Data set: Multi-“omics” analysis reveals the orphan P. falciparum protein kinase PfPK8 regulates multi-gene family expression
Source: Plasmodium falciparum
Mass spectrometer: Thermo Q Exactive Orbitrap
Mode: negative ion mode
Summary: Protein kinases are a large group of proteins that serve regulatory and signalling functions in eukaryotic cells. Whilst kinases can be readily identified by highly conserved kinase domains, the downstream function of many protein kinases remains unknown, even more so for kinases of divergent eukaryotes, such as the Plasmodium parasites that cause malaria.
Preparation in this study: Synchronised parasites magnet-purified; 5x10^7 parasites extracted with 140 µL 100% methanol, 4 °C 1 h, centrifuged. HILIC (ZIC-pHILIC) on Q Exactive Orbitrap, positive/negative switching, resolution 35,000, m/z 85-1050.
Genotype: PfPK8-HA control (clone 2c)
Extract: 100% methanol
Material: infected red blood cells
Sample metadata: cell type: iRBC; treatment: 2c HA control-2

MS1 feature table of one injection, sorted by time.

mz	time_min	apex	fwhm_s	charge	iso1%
130.889	12.65	1.9e5	13	-	-
132.886	12.65	9.8e4	11	-	-
321.009	12.65	7.9e4	10	-	-
193.979	12.65	6.8e4	5	-	-
248.033	12.65	6.4e4	13	-	-
171.066	12.65	5.8e4	11	-	-
132.868	12.66	4.5e5	48	-	-
134.865	12.66	4.4e5	48	-	-
134.895	12.66	2.5e5	48	-	-
108.902	12.66	2.4e5	35	-	-
128.892	12.66	1.9e5	13	-	-
146.867	12.66	8.2e4	15	-	-
144.870	12.66	7.3e4	14	-	-
154.881	12.66	5.6e4	21	-	-
149.009	12.66	5.4e4	5	-	-
307.034	12.66	5.3e4	8	-	-
223.956	12.66	5.1e4	3	-	-
259.093	12.66	4.7e4	18	-	-
231.099	12.68	4.1e5	35	1	6
248.054	12.68	3.8e5	39	-	-
161.057	12.68	3.7e5	15	-	-
201.088	12.68	3.7e5	12	1	10
320.092	12.68	3.0e5	11	-	-
150.033	12.68	2.8e5	9	-	-
160.842	12.68	2.7e5	7	-	-
357.026	12.68	1.2e5	13	-	-
265.132	12.68	8.0e4	36	-	-
166.835	12.68	7.6e4	6	-	-
237.062	12.68	7.1e4	12	-	-
87.009	12.68	5.2e4	9	-	-
298.070	12.68	5.0e4	14	-	-
210.842	12.68	4.8e4	8	-	-
359.023	12.68	4.8e4	7	-	-
267.072	12.68	4.7e4	9	-	-
96.964	12.69	2.4e5	9	-	-
650.139	12.69	1.8e5	30	1	50
196.065	12.69	1.7e5	38	-	-
158.082	12.69	1.0e5	53	-	-
473.200	12.69	6.2e4	7	-	-
125.036	12.69	5.5e4	10	-	-
459.119	12.69	5.1e4	11	-	-
96.976	12.71	4.3e5	14	-	-
374.132	12.71	1.8e5	11	-	-
207.979	12.71	1.5e5	8	-	-
209.976	12.71	1.3e5	11	-	-
98.957	12.71	9.5e4	7	-	-
152.030	12.71	8.8e4	10	-	-
381.005	12.71	7.3e4	9	-	-
96.977	12.72	2.5e5	11	-	-
377.113	12.72	9.5e4	12	-	-
507.082	12.72	7.5e4	19	-	-
358.125	12.72	7.0e4	12	-	-
368.077	12.72	5.6e4	4	-	-
330.156	12.72	5.1e4	12	-	-
490.306	12.74	3.7e5	59	-	-
96.963	12.74	2.6e5	8	-	-
379.008	12.74	1.7e5	9	-	-
698.079	12.74	8.9e4	24	-	-
652.137	12.74	7.6e4	28	1	28
158.046	12.74	7.1e4	19	-	-
272.089	12.74	4.7e4	6	-	-
170.833	12.76	1.5e5	17	-	-
231.062	12.76	1.2e5	34	-	-
404.015	12.76	9.6e4	12	-	-
407.224	12.76	9.0e4	12	-	-
146.046	12.76	8.9e4	34	-	-
596.404	12.76	6.3e4	7	-	-
385.071	12.76	6.2e4	9	-	-
193.051	12.76	5.2e4	6	-	-
145.051	12.77	2.1e5	47	-	-
372.223	12.77	2.0e5	53	-	-
172.831	12.77	1.0e5	39	-	-
281.127	12.77	8.2e4	16	-	-
218.067	12.77	7.3e4	12	-	-
262.141	12.77	6.7e4	12	-	-
135.030	12.77	6.4e4	10	-	-
221.155	12.77	6.0e4	11	-	-
483.319	12.77	6.0e4	13	-	-
529.190	12.77	5.4e4	7	-	-
162.054	12.77	4.8e4	5	-	-
332.110	12.79	1.3e5	11	-	-
218.040	12.79	1.2e5	9	-	-
112.970	12.79	9.0e4	10	-	-
491.307	12.79	8.4e4	21	-	-
361.092	12.79	7.0e4	9	-	-
142.051	12.79	6.1e4	31	-	-
139.040	12.79	5.1e4	6	-	-
421.211	12.80	3.9e5	44	-	-
326.065	12.80	3.3e5	10	-	-
216.043	12.80	3.2e5	10	-	-
370.235	12.80	2.2e5	57	-	-
383.075	12.80	1.8e5	11	-	-
168.836	12.80	9.0e4	41	-	-
173.045	12.80	6.9e4	30	-	-
313.955	12.80	4.8e4	11	-	-
112.996	12.82	4.5e5	18	-	-
325.156	12.82	1.1e5	8	-	-
187.038	12.82	5.7e4	5	-	-
188.057	12.83	9.7e4	38	-	-
347.102	12.83	8.3e4	27	-	-
180.083	12.83	7.5e4	6	-	-
224.056	12.83	5.7e4	12	-	-
187.109	12.83	5.4e4	8	-	-
487.380	12.83	5.3e4	11	-	-
519.296	12.83	4.8e4	8	-	-
176.056	12.85	4.2e5	15	-	-
202.083	12.85	1.1e5	18	-	-
113.000	12.85	9.4e4	6	-	-
103.015	12.85	7.4e4	76	-	-
129.019	12.85	5.6e4	36	-	-
130.051	12.85	5.6e4	47	-	-
311.958	12.85	5.0e4	11	-	-
303.083	12.85	5.0e4	12	-	-
253.217	12.85	4.9e4	9	-	-
290.088	12.87	2.5e5	16	-	-
253.999	12.87	1.4e5	12	-	-
295.984	12.87	7.3e4	9	-	-
449.113	12.87	6.9e4	10	-	-
434.095	12.87	6.7e4	7	-	-
408.203	12.87	6.1e4	8	-	-
297.981	12.87	5.5e4	12	-	-
255.996	12.88	7.0e4	10	-	-
419.087	12.88	4.8e4	6	-	-
112.976	12.90	4.6e5	15	-	-
180.050	12.90	9.0e4	11	-	-
238.025	12.91	4.4e5	9	1	11
233.031	12.91	7.3e4	10	-	-
263.071	12.93	8.8e4	20	1	14
441.081	12.93	5.7e4	10	-	-
100.985	12.95	1.8e5	7	-	-
399.096	12.95	1.5e5	8	1	23
159.066	12.95	1.3e5	35	-	-
119.050	12.95	6.6e4	45	-	-
260.007	12.95	5.7e4	7	-	-
383.123	12.96	3.7e5	9	1	20
112.979	12.96	3.6e5	5	-	-
123.902	12.96	3.5e5	185	-	-
125.900	12.96	2.3e5	169	1	11
284.268	12.96	1.8e5	101	-	-
391.154	12.96	1.7e5	10	1	24
218.023	12.96	1.6e5	11	-	-
488.235	12.96	8.9e4	21	-	-
373.208	12.96	8.5e4	17	-	-
180.088	12.96	8.3e4	10	-	-
405.104	12.96	7.5e4	8	-	-
474.257	12.96	5.8e4	13	-	-
112.977	12.98	3.9e5	8	-	-
258.015	12.98	5.8e4	9	-	-
220.047	12.98	4.9e4	12	-	-
197.808	12.99	4.6e5	7	-	-
195.811	12.99	3.5e5	7	-	-
431.154	12.99	1.1e5	14	-	-
187.061	12.99	5.9e4	13	-	-
157.087	12.99	4.7e4	48	-	-
191.067	13.01	1.2e5	19	-	-
242.041	13.01	1.1e5	10	-	-
131.046	13.01	1.1e5	18	-	-
143.071	13.01	7.9e4	47	-	-
157.051	13.01	6.0e4	34	-	-
116.929	13.01	5.9e4	40	-	-
412.147	13.01	5.2e4	11	-	-
197.054	13.02	5.3e4	14	-	-
740.497	13.04	3.6e5	37	-	-
319.080	13.06	6.1e4	17	-	-
122.025	13.06	4.8e4	13	-	-
112.994	13.08	3.4e5	20	-	-
369.251	13.08	8.5e4	44	-	-
228.123	13.08	8.3e4	38	-	-
311.100	13.09	5.5e4	11	-	-
318.077	13.11	4.0e5	17	-	-
250.081	13.11	1.0e5	13	-	-
210.088	13.11	6.0e4	14	-	-
113.001	13.11	5.3e4	9	-	-
475.150	13.11	4.7e4	24	-	-
211.001	13.13	1.1e5	13	-	-
312.082	13.13	9.0e4	12	-	-
663.105	13.13	8.2e4	36	-	-
160.949	13.13	7.1e4	34	-	-
229.156	13.13	5.2e4	35	-	-
664.117	13.14	2.5e5	13	1	26
241.156	13.14	1.5e5	62	-	-
206.047	13.14	5.0e4	28	-	-
268.105	13.16	1.8e5	15	1	16
512.115	13.16	5.8e4	10	-	-
487.254	13.17	1.6e5	14	-	-
646.107	13.17	1.4e5	13	1	28
364.119	13.17	9.7e4	13	1	10
122.968	13.19	9.3e4	30	-	-
288.120	13.19	5.1e4	14	-	-
510.268	13.19	4.8e4	13	-	-
511.111	13.21	2.2e5	13	-	-
516.231	13.21	1.6e5	14	1	31
524.059	13.21	5.4e4	13	-	-
193.123	13.21	5.2e4	69	-	-
227.079	13.21	4.9e4	13	-	-
662.102	13.23	2.6e5	35	-	-
452.038	13.26	4.8e4	11	-	-
100.986	13.27	2.5e5	56	-	-
399.250	13.27	1.3e5	65	-	-
131.035	13.27	7.8e4	69	-	-
345.141	13.27	6.1e4	16	-	-
540.053	13.27	6.0e4	40	-	-
90.971	13.27	5.8e4	32	-	-
138.942	13.27	4.9e4	10	-	-
289.068	13.29	5.0e4	14	-	-
471.105	13.31	3.1e5	47	-	-
164.039	13.31	1.4e5	7	-	-
116.960	13.31	1.3e5	61	-	-
213.161	13.31	1.1e5	66	-	-
350.042	13.31	1.1e5	20	-	-
473.311	13.31	5.1e4	27	-	-
548.222	13.31	4.8e4	12	-	-
143.083	13.33	1.4e5	70	-	-
344.033	13.33	1.2e5	23	1	7
253.081	13.33	1.1e5	13	-	-
635.142	13.33	1.0e5	14	1	30
329.062	13.33	7.8e4	20	-	-
909.604	13.33	5.1e4	13	-	-
858.844	13.33	4.8e4	11	2	91
144.976	13.34	1.2e5	33	-	-
306.090	13.34	8.3e4	15	-	-
204.913	13.34	4.7e4	24	-	-
741.499	13.36	1.3e5	36	-	-
314.634	13.38	8.6e4	14	2	40
630.274	13.39	3.7e5	13	1	33
112.975	13.39	2.1e5	5	-	-
360.153	13.39	1.1e5	11	-	-
766.109	13.39	1.0e5	12	1	26
632.173	13.39	9.6e4	66	-	-
683.435	13.39	8.2e4	14	1	37
382.550	13.39	6.5e4	11	-	-
306.031	13.39	6.0e4	7	-	-
453.335	13.39	5.3e4	39	-	-
533.106	13.39	5.1e4	25	-	-
112.994	13.41	2.9e5	18	-	-
218.078	13.41	1.2e5	14	-	-
306.114	13.41	1.1e5	6	-	-
472.108	13.41	5.9e4	38	-	-
211.084	13.43	4.4e5	13	1	8
444.247	13.43	1.4e5	15	-	-
613.160	13.43	1.1e5	19	1	34
309.109	13.43	7.0e4	18	-	-
412.031	13.44	1.3e5	38	-	-
185.082	13.44	4.8e4	39	-	-
697.102	13.44	4.7e4	8	-	-
390.020	13.46	1.0e5	19	-	-
226.164	13.46	9.9e4	62	-	-
675.122	13.48	1.9e5	19	1	26
112.999	13.48	8.3e4	7	-	-
619.237	13.48	5.7e4	14	-	-
578.162	13.48	5.6e4	12	-	-
654.143	13.49	2.4e5	15	-	-
386.036	13.49	1.0e5	16	1	25
558.146	13.49	8.5e4	14	-	-
307.034	13.51	3.4e5	13	1	11
112.979	13.51	1.9e5	8	-	-
218.067	13.51	1.4e5	14	-	-
384.012	13.52	1.9e5	16	-	-
798.393	13.52	1.3e5	13	-	-
424.033	13.52	9.6e4	15	-	-
213.017	13.52	7.7e4	14	-	-
346.125	13.52	7.6e4	14	-	-
592.141	13.54	1.3e5	10	1	30
1024.561	13.54	1.2e5	14	1	54
654.096	13.54	5.8e4	10	-	-
230.022	13.54	5.2e4	13	-	-
737.082	13.54	5.2e4	14	-	-
1001.205	13.54	5.0e4	10	-	-
134.048	13.55	3.3e5	14	1	8
1040.182	13.55	2.8e5	10	1	46
248.033	13.55	2.0e5	14	1	7
1062.163	13.55	1.3e5	11	1	44
211.001	13.55	1.2e5	14	-	-
655.143	13.55	1.0e5	15	-	-
595.097	13.55	7.6e4	13	-	-
86.514	13.55	6.8e4	14	-	-
715.100	13.57	3.4e5	14	1	35
731.076	13.57	1.1e5	12	-	-
818.169	13.57	9.1e4	15	-	-
172.524	13.57	8.4e4	11	-	-
799.396	13.57	5.9e4	11	-	-
96.966	13.57	5.4e4	14	-	-
366.131	13.57	5.0e4	9	-	-
1000.203	13.59	1.4e5	11	-	-
1022.183	13.59	8.4e4	15	1	46
1077.243	13.59	6.5e4	10	1	65
99.045	13.59	5.2e4	26	-	-
622.152	13.60	4.0e5	9	1	25
405.096	13.60	1.1e5	15	1	14
444.031	13.60	9.0e4	17	-	-
134.042	13.60	4.7e4	11	-	-
557.144	13.62	1.1e5	19	-	-
185.105	13.62	4.9e4	11	-	-
542.114	13.63	3.6e5	10	1	20
487.253	13.63	1.9e5	13	1	22
346.112	13.63	1.4e5	13	-	-
257.078	13.63	7.5e4	14	-	-
752.160	13.63	7.4e4	12	-	-
345.985	13.63	6.3e4	12	-	-
411.163	13.63	4.7e4	8	-	-
493.109	13.65	1.0e5	12	-	-
471.146	13.67	1.4e5	10	-	-
579.172	13.67	4.7e4	7	-	-
515.090	13.68	8.7e4	10	-	-
564.096	13.68	8.0e4	9	-	-
297.071	13.68	6.0e4	11	-	-
102.056	13.68	5.9e4	10	-	-
112.993	13.70	1.9e5	10	-	-
195.066	13.70	1.4e5	11	-	-
346.098	13.70	6.6e4	5	-	-
714.476	13.70	6.0e4	12	-	-
228.099	13.70	5.6e4	13	-	-
391.109	13.71	3.0e5	11	1	19
217.033	13.71	1.7e5	11	-	-
502.135	13.71	6.4e4	12	-	-
90.971	13.71	5.3e4	17	-	-
122.968	13.71	4.9e4	13	-	-
617.356	13.71	4.8e4	16	-	-
873.556	13.73	9.6e4	12	1	70
245.089	13.73	6.7e4	16	-	-
94.980	13.75	4.2e5	104	-	-
647.387	13.76	1.9e5	13	1	42
228.052	13.76	1.2e5	15	-	-
328.149	13.76	5.2e4	10	-	-
417.163	13.76	5.2e4	18	-	-
167.058	13.76	4.9e4	22	-	-
195.069	13.78	1.4e5	10	-	-
184.002	13.78	9.0e4	13	-	-
112.972	13.78	8.5e4	9	-	-
364.087	13.78	8.3e4	9	-	-
715.473	13.78	6.2e4	14	1	21
195.021	13.78	6.0e4	9	-	-
146.026	13.78	5.4e4	6	-	-
208.020	13.79	7.2e4	9	-	-
542.222	13.79	5.5e4	12	-	-
168.028	13.81	4.3e5	12	1	5
188.056	13.81	3.9e5	11	1	9
131.046	13.81	3.1e5	13	-	-
598.382	13.81	1.5e5	12	1	35
315.082	13.81	1.4e5	8	-	-
824.551	13.81	1.1e5	10	1	54
242.187	13.81	7.8e4	60	-	-
545.196	13.81	6.7e4	8	-	-
357.134	13.81	6.0e4	12	-	-
146.041	13.83	1.6e5	7	-	-
146.058	13.83	1.5e5	14	-	-
145.051	13.83	1.4e5	24	-	-
332.110	13.83	7.7e4	11	-	-
186.026	13.83	6.7e4	11	-	-
173.046	13.83	6.4e4	18	-	-
307.114	13.83	6.2e4	11	-	-
362.121	13.84	1.4e5	10	1	9
251.071	13.84	1.0e5	11	-	-
193.072	13.84	7.1e4	75	-	-
295.093	13.84	7.0e4	10	-	-
202.083	13.84	6.7e4	10	-	-
475.112	13.84	6.7e4	12	-	-
271.037	13.84	6.1e4	9	-	-
328.125	13.84	5.5e4	8	-	-
200.174	13.84	5.3e4	12	-	-
248.078	13.86	1.1e5	10	-	-
168.043	13.86	7.8e4	11	-	-
283.055	13.86	7.7e4	9	-	-
302.099	13.88	3.1e5	12	1	11
831.137	13.88	1.6e5	8	1	31
102.056	13.88	1.3e5	22	-	-
713.410	13.88	7.0e4	7	1	39
323.035	13.88	6.6e4	11	-	-
187.072	13.88	5.4e4	9	-	-
115.004	13.88	5.4e4	16	-	-
760.078	13.88	5.0e4	10	-	-
912.165	13.89	1.1e5	9	1	38
112.998	13.89	8.9e4	3	-	-
523.153	13.89	7.5e4	7	-	-
844.182	13.89	5.9e4	6	-	-
556.139	13.89	5.2e4	11	-	-
146.061	13.89	5.0e4	7	-	-
811.161	13.89	4.7e4	10	-	-
684.084	13.91	2.2e5	13	1	29
924.183	13.91	1.8e5	8	1	35
248.023	13.91	1.7e5	10	-	-
568.156	13.91	1.3e5	14	-	-
340.126	13.91	5.4e4	10	-	-
562.035	13.92	1.1e5	9	-	-
243.062	13.94	2.8e5	12	-	-
232.046	13.94	2.6e5	14	1	9
358.209	13.94	1.7e5	26	-	-
991.167	13.94	1.3e5	9	-	-
303.049	13.94	1.2e5	14	-	-
1004.646	13.94	1.0e5	7	2	74
230.054	13.94	9.2e4	10	-	-
105.936	13.94	8.1e4	28	-	-
609.140	13.94	7.4e4	12	-	-
273.073	13.94	5.7e4	6	-	-
810.157	13.95	2.0e5	11	-	-
261.044	13.95	1.9e5	11	-	-
261.095	13.95	1.6e5	10	-	-
662.602	13.95	1.2e5	8	-	-
845.172	13.95	5.6e4	9	-	-
964.162	13.97	1.1e5	9	-	-
